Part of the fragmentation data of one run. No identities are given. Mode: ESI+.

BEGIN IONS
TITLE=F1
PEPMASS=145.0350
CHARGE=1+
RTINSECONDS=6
122.019 100
84.960 39
121.966 16
97.008 10
102.970 9
120.981 2
126.955 2
78.997 2
103.854 1
116.855 1
END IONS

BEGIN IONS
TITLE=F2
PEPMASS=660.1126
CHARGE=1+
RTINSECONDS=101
282.028 100
453.060 92
264.018 88
238.039 9
454.062 7
471.072 6
256.049 5
246.007 5
265.022 5
283.032 4
300.038 3
220.028 2
287.033 1
435.052 1
END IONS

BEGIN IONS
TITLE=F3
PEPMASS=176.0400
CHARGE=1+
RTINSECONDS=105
142.020 100
153.026 44
146.060 35
56.965 23
130.065 22
133.014 17
144.020 14
145.028 14
147.063 10
151.025 9
119.019 5
70.065 5
116.070 4
135.044 4
60.056 3
131.086 2
119.086 2
126.927 2
125.002 2
62.926 2
END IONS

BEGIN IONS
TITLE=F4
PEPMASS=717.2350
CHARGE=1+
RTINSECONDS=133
370.113 100
207.065 11
70.065 10
194.117 8
175.039 8
60.898 6
546.010 6
510.695 6
76.935 6
72.018 5
50.049 4
END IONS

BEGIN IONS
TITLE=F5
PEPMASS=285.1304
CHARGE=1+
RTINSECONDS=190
183.029 100
165.018 65
184.032 5
121.065 5
107.049 5
285.129 5
141.018 4
267.101 4
191.034 3
199.076 3
166.022 2
81.070 2
239.178 2
225.091 2
179.034 2
145.064 1
END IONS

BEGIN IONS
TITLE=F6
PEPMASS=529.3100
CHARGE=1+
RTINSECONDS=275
529.310 100
511.303 5
89.060 5
484.356 5
127.033 5
485.271 5
343.188 4
145.044 4
73.029 4
86.096 4
133.086 4
107.085 4
84.081 4
93.070 3
209.132 3
116.070 2
95.085 2
72.081 2
99.987 2
69.070 2
91.054 2
81.070 2
61.922 2
END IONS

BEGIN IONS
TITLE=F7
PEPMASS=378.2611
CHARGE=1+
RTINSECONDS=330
378.267 100
95.085 17
81.070 13
69.070 9
93.070 9
204.053 9
98.975 9
105.090 8
63.965 6
END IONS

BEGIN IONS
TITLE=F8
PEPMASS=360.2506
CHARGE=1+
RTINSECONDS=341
360.254 100
121.101 6
81.070 5
95.085 5
341.204 4
275.728 4
328.983 4
123.080 3
119.085 3
120.089 3
133.101 3
196.141 3
136.120 3
240.947 3
54.055 2
END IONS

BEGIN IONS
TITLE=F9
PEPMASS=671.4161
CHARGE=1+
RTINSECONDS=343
358.205 100
357.200 94
671.407 52
359.206 16
250.867 11
210.196 11
178.953 10
END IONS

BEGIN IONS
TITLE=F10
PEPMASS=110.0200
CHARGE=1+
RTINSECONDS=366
87.004 100
96.009 13
67.055 12
77.999 5
88.004 5
81.070 4
72.937 4
97.010 2
86.006 2
90.948 1
END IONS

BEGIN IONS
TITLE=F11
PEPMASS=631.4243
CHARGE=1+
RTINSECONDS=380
335.189 100
317.179 41
353.200 20
336.193 7
358.206 4
318.182 3
354.203 1
END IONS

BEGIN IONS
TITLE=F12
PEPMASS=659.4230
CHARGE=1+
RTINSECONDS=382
341.206 100
342.208 13
323.196 10
501.102 10
546.335 9
86.096 9
417.691 8
575.877 8
92.935 7
END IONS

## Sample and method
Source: Homo sapiens
Acquired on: Q Exactive
Preparation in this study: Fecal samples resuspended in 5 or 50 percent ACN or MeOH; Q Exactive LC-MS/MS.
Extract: 5% acetonitrile
Material: feces
Project: Fecal characterization test dataset
Tags: feces
MassIVE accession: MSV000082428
